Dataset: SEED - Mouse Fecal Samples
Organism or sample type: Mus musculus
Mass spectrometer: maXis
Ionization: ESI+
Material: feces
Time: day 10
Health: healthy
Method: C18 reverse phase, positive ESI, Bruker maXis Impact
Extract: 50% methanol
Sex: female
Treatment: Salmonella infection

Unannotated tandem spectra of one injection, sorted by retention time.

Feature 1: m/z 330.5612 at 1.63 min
strong (>30%): 162.056
medium (5-30%): 264.019 246.006 282.029 202.019 220.030 163.059 174.024 238.038 206.013

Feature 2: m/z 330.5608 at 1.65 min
strong (>30%): 162.056
medium (5-30%): 264.018 246.007 282.028 202.018 220.028 144.045 256.051 163.058 238.039

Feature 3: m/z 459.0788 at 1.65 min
strong (>30%): 252.024 162.055 411.078 393.067 439.069
medium (5-30%): 412.079 365.072 230.044 394.069 253.028

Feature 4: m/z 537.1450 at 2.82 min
strong (>30%): 205.018 223.029 241.040 371.081
medium (5-30%): 389.092 187.008 372.084 206.022 224.033 242.043

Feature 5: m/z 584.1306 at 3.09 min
strong (>30%): 569.128 551.118
medium (5-30%): 497.107 479.098 570.133 527.117 467.095 533.110 449.086 409.094

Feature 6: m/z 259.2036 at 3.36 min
strong (>30%): 229.050 205.051
medium (5-30%): 189.058 227.072 217.052 177.056 244.075 201.057 243.064 230.054

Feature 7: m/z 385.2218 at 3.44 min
strong (>30%): 385.222
medium (5-30%): 120.084 188.072 283.068 116.074 245.046 151.042 121.103 105.068 84.082

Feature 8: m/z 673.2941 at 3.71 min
strong (>30%): 673.293 344.176 343.168
medium (5-30%): 469.260 548.210 345.179 549.209 470.266
weak (<5%): 468.249

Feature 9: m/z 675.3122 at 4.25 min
strong (>30%): 383.131 180.104
medium (5-30%): 384.134 470.270 181.106 385.128 471.271 579.249 305.187
weak (<5%): 611.265

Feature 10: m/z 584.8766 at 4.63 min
strong (>30%): 187.110 464.221 583.274
medium (5-30%): 213.162 465.228 211.147 185.167 324.233 183.153 348.204

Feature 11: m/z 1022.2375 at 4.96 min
strong (>30%): 373.278 355.268 391.289
medium (5-30%): 374.282 392.293 356.271 337.257 817.588

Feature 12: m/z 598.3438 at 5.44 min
strong (>30%): 162.057 208.063 190.052
medium (5-30%): 146.062 163.061 355.267 209.066 191.056

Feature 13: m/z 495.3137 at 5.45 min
strong (>30%): 495.314
medium (5-30%): 333.247 493.376 93.071 171.120 493.298 149.098 191.109
weak (<5%): 157.104 187.150

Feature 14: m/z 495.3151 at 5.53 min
strong (>30%): 495.312
weak (<5%): 149.097 121.103 493.367 333.251 165.094 493.287 189.168 109.104 147.118

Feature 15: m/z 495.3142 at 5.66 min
strong (>30%): 495.313
medium (5-30%): 493.310 161.137 165.094 149.098 203.149 175.149 231.142 231.178 109.105

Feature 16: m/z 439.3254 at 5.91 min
strong (>30%): 299.262
medium (5-30%): 300.265 268.267 243.235 109.103 95.088

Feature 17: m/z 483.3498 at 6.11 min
strong (>30%): 483.350
medium (5-30%): 423.194 184.076 167.981 481.298 481.330 216.988 149.098 424.193 299.262

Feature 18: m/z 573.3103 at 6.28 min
strong (>30%): 313.278
medium (5-30%): 314.281 155.013 261.039
weak (<5%): 98.986

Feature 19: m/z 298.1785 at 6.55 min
strong (>30%): 175.042 186.223 257.156 95.087 158.195 159.119

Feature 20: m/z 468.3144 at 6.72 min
strong (>30%): 327.294
medium (5-30%): 296.303 328.296 465.302 466.304 293.309 147.120 98.988 161.137 201.167

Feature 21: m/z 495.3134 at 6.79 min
strong (>30%): 495.311
medium (5-30%): 131.073 155.014 493.329 451.322 433.315 184.075 267.062 123.120 137.062

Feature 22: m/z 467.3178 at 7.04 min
strong (>30%): 467.318
medium (5-30%): 317.251
weak (<5%): 318.255 149.098 465.299 339.226 357.238 464.313 321.215 123.041

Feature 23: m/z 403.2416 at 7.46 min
strong (>30%): 373.196 188.108 228.141 403.240 213.120 174.093 374.201 388.215
medium (5-30%): 345.164 202.127

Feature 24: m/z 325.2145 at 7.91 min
strong (>30%): 325.214
medium (5-30%): 271.100 239.072 297.116 241.050
weak (<5%): 211.081 323.188 285.120 95.088 255.073

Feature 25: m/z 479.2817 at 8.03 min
strong (>30%): 137.062
medium (5-30%): 417.380 479.282 138.066
weak (<5%): 418.377

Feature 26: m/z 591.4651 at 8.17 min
strong (>30%): 591.465
medium (5-30%): 293.212 321.244
weak (<5%): 322.245 294.219 589.439 137.062 188.074 295.219 389.345

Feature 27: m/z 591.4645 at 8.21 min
strong (>30%): 591.464
medium (5-30%): 293.209 188.073 331.220 137.060 556.373 295.197 321.245 589.409 313.203

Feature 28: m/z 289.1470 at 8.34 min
strong (>30%): 222.118 223.125 243.123 229.125 252.129
medium (5-30%): 215.110 214.103 208.101 207.096 233.110

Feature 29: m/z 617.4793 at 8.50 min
strong (>30%): 319.227 540.012 321.243 617.483
medium (5-30%): 558.023 477.994 476.000 455.993 413.981 320.231

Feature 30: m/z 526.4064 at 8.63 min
strong (>30%): 142.028 523.604
medium (5-30%): 184.891 383.371 524.613 524.413 271.096

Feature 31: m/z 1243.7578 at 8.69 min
strong (>30%): 366.143 204.089
medium (5-30%): 186.079 367.147 536.510
weak (<5%): 205.091 138.057

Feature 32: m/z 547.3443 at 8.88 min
strong (>30%): 547.345
medium (5-30%): 417.374 137.059 164.008 545.419 545.463 252.878 120.965 184.893 216.929

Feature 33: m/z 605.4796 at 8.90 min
strong (>30%): 605.480
medium (5-30%): 307.228 321.244 164.010
weak (<5%): 322.246 308.233 184.075 120.967 184.891 603.441

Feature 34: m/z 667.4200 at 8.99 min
strong (>30%): 599.434 524.506 600.433
medium (5-30%): 525.509 621.419 312.296 311.296 622.415 506.501 601.436

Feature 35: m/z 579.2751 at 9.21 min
strong (>30%): 164.922 142.940
medium (5-30%): 166.922
weak (<5%): 346.794 577.414

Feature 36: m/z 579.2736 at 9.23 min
strong (>30%): 164.923 142.940
medium (5-30%): 184.894 226.951 166.919 445.396 137.060

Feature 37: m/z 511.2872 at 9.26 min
strong (>30%): 509.318 142.940
medium (5-30%): 256.263 283.268 509.246

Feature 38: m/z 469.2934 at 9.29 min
strong (>30%): 401.304
medium (5-30%): 402.310 467.302 237.112 427.317
weak (<5%): 403.312 467.237 123.043

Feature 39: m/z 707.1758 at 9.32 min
strong (>30%): 707.172
medium (5-30%): 427.317 184.077 428.315 401.300 200.957 184.890 297.079

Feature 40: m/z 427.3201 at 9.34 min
strong (>30%): 427.322
medium (5-30%): 184.892 158.967 90.977 311.295 425.215 242.856
weak (<5%): 312.309

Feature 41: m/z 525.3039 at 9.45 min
strong (>30%): 522.600 142.940 523.603
medium (5-30%): 481.289 184.890 142.028 298.354
weak (<5%): 482.290 522.512 252.877

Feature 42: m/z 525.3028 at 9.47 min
strong (>30%): 522.601 142.940
medium (5-30%): 523.604 184.891 525.304 481.289 142.027 523.269
weak (<5%): 252.881 270.315

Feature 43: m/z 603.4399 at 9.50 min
strong (>30%): 603.438 324.205
medium (5-30%): 267.136 325.210 142.939 200.954 601.485 415.321 268.140 356.199

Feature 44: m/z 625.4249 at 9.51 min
strong (>30%): 622.034
medium (5-30%): 623.036 540.011
weak (<5%): 477.993 558.020

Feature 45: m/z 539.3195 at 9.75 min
strong (>30%): 142.940
medium (5-30%): 142.027 282.285 256.264 311.298 536.611 536.583 200.951 283.268 537.619

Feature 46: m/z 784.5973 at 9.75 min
strong (>30%): 784.597 782.194
medium (5-30%): 781.194
weak (<5%): 226.953 524.508 723.509 216.925 142.940 782.539 525.509

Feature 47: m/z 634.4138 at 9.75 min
strong (>30%): 634.414 429.335
medium (5-30%): 430.343 382.202 184.891 226.954 631.506 158.966 396.213 283.266

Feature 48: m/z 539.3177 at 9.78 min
strong (>30%): 524.507 142.940 256.266 270.282 311.299 282.282 252.272
medium (5-30%): 536.617 284.299 506.496

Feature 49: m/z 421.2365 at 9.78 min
strong (>30%): 153.056 421.234
medium (5-30%): 321.148 221.055 146.984 419.355 419.282 237.112 363.180 141.056

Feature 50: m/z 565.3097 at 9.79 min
strong (>30%): 429.335
medium (5-30%): 430.339 282.284 310.314

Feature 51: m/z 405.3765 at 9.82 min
strong (>30%): 405.378
medium (5-30%): 111.044 349.166 184.890 71.088 123.043
weak (<5%): 283.266 403.316

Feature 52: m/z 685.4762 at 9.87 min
strong (>30%): 685.477 655.467
medium (5-30%): 656.472 413.243 443.256 683.467 540.443 287.203 683.555 414.250

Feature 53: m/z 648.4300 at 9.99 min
strong (>30%): 648.428
medium (5-30%): 396.219 578.516 579.517
weak (<5%): 226.956 630.490 581.452 252.879 351.182 580.531

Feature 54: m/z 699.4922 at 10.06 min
strong (>30%): 699.493 669.484 670.487
medium (5-30%): 226.953 427.259 443.349 287.199 628.457 119.088 428.262

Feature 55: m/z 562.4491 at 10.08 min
strong (>30%): 562.448 559.523
medium (5-30%): 560.524 226.955 334.238 310.314 158.966 559.422 282.278
weak (<5%): 560.477

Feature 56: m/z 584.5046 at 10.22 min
strong (>30%): 584.502 226.952 582.620 158.964
medium (5-30%): 252.879 90.976 581.458 243.940 283.265 581.600

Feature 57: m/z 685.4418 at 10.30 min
strong (>30%): 685.441
medium (5-30%): 216.926 226.953 617.456 457.368 546.484 158.965 683.431
weak (<5%): 324.202 237.113

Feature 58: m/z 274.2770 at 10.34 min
strong (>30%): 274.277
medium (5-30%): 256.268 254.251
weak (<5%): 106.088

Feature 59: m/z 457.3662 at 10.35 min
strong (>30%): 457.364
medium (5-30%): 455.196 137.059 184.890 237.110 455.334 455.264 193.086 187.036 195.098

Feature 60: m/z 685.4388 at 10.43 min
strong (>30%): 685.441 682.469
medium (5-30%): 226.952 682.808 682.133 216.924 683.130 218.921 683.473 158.966

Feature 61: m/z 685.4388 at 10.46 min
strong (>30%): 685.443 682.467
medium (5-30%): 682.132 682.802 216.925 226.951 683.138 158.967 622.548 683.471

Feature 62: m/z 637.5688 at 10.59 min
strong (>30%): 637.568
medium (5-30%): 226.954
weak (<5%): 283.266 158.967 311.297 499.378 635.426 635.147 90.977 200.952

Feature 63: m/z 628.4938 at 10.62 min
strong (>30%): 625.567 560.505 626.572 561.509
medium (5-30%): 226.953 216.922 200.955 158.966 562.509
weak (<5%): 123.044

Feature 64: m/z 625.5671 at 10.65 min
strong (>30%): 625.568 622.033
medium (5-30%): 623.037 226.953
weak (<5%): 540.008 624.039 216.924 558.022 158.964 477.993

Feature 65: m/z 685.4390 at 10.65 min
strong (>30%): 685.441
medium (5-30%): 216.926 620.434 226.954 158.966
weak (<5%): 218.924 683.450 683.561 200.955 683.641

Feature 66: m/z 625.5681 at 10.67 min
strong (>30%): 625.568 622.033
medium (5-30%): 623.034 540.009 226.953
weak (<5%): 216.924 558.017 158.964 541.014 415.970

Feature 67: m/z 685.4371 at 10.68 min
strong (>30%): 685.440
medium (5-30%): 226.954 216.923 620.430 619.472
weak (<5%): 683.448 218.923 158.965 683.342 123.044

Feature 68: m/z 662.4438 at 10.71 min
strong (>30%): 662.444
medium (5-30%): 311.297 410.233 226.955 216.922 90.978
weak (<5%): 659.481 218.920 200.956 659.442

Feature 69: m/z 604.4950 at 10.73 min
strong (>30%): 604.495 200.954 601.536
medium (5-30%): 602.538 216.925 90.979 602.487 135.004 123.042 226.951

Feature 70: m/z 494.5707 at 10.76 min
strong (>30%): 494.570
medium (5-30%): 158.965 90.978 226.953 237.113 123.043
weak (<5%): 491.309 216.923 437.241 242.846

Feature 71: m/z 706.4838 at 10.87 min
strong (>30%): 706.486 226.953
medium (5-30%): 200.951 158.966 703.467 552.335
weak (<5%): 607.403 663.456 90.978 551.329

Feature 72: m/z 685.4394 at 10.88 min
strong (>30%): 685.439

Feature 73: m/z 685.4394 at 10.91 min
strong (>30%): 685.439

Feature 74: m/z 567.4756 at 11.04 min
strong (>30%): 567.475
medium (5-30%): 564.611 226.953 158.966
weak (<5%): 565.615 284.294 90.979 267.270 312.329 311.296

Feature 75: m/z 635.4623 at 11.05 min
strong (>30%): 567.475 568.480
medium (5-30%): 226.954 569.483
weak (<5%): 158.965

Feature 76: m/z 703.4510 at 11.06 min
strong (>30%): 567.475 568.480
medium (5-30%): 226.953 158.965 569.480
weak (<5%): 362.926

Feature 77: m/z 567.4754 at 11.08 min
strong (>30%): 564.612 226.953 567.477 565.613 158.965
medium (5-30%): 310.313 327.341 267.268 284.297 565.483

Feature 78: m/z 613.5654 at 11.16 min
strong (>30%): 613.568
medium (5-30%): 283.264
weak (<5%): 353.355 336.327 226.951 216.922 177.091 284.269 123.044 270.978

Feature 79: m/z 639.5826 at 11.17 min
strong (>30%): 639.582
weak (<5%): 283.265 311.298 216.925 158.964 637.400 237.116 226.951 637.532 312.296

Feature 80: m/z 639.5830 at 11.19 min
strong (>30%): 639.583
weak (<5%): 283.265 311.299 226.953 158.966 216.925 637.549 200.954 90.977 218.925

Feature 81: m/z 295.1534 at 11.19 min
strong (>30%): 90.978
medium (5-30%): 179.069 158.966 237.111 226.952
weak (<5%): 293.138 195.107

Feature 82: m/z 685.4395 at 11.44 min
strong (>30%): 685.438
weak (<5%): 683.637 216.927 226.954 218.920 559.515 683.564 227.960 158.966 683.433

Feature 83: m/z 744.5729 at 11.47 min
strong (>30%): 676.588 677.591
medium (5-30%): 676.459 678.595 200.955 323.198 226.954
weak (<5%): 324.206 698.567

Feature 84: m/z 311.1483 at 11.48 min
strong (>30%): 309.168 175.033 251.131 311.150 107.966

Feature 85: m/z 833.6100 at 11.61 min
strong (>30%): 833.605
medium (5-30%): 226.953 362.930 430.917
weak (<5%): 294.936 218.922 422.875 496.428 216.923

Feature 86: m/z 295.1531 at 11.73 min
strong (>30%): 90.977 158.965
medium (5-30%): 237.110 179.070 226.951 235.094 295.157 293.137 235.130 181.082

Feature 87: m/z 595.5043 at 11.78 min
strong (>30%): 595.505
medium (5-30%): 310.312 312.326 593.512 311.297 226.954
weak (<5%): 158.963 283.267 327.338 123.043

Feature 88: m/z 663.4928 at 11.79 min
strong (>30%): 595.506 596.508
medium (5-30%): 311.297 597.509 226.953

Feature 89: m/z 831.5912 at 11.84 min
strong (>30%): 831.591
medium (5-30%): 226.953 216.923
weak (<5%): 362.932 158.965 828.575 227.956 420.885 294.938 354.902

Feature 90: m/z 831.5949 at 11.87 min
strong (>30%): 831.594
medium (5-30%): 226.953 352.896 216.924
weak (<5%): 420.888 158.964 294.935 218.926 430.924 354.895

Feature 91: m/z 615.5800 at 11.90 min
strong (>30%): 615.581
medium (5-30%): 613.564 158.964 216.924 226.954 197.075 343.216 237.111 123.041 613.337

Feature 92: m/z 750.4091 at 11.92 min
strong (>30%): 709.382 710.385 711.382
medium (5-30%): 712.386 226.951
weak (<5%): 158.966

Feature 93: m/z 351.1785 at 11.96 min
strong (>30%): 349.184
medium (5-30%): 293.137 90.978 158.964 80.948 235.096 216.922 351.177
weak (<5%): 333.168

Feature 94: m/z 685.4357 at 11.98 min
strong (>30%): 685.438
medium (5-30%): 226.953 216.923
weak (<5%): 683.427 137.061 218.923 683.545 158.965 389.345 683.613

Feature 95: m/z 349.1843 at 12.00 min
strong (>30%): 349.185
medium (5-30%): 293.136 235.095 347.165
weak (<5%): 90.978 347.209 291.147

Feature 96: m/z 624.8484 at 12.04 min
strong (>30%): 622.029
medium (5-30%): 623.033 540.006 226.952 216.924
weak (<5%): 477.987

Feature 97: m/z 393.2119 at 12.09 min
strong (>30%): 393.210
medium (5-30%): 90.977 391.198 158.964

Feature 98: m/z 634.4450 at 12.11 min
strong (>30%): 634.446
medium (5-30%): 226.952 158.964 283.264 311.292
weak (<5%): 200.948 362.854 90.977 227.959 362.933

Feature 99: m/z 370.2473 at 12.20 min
strong (>30%): 124.088
medium (5-30%): 125.090 283.264
weak (<5%): 148.089
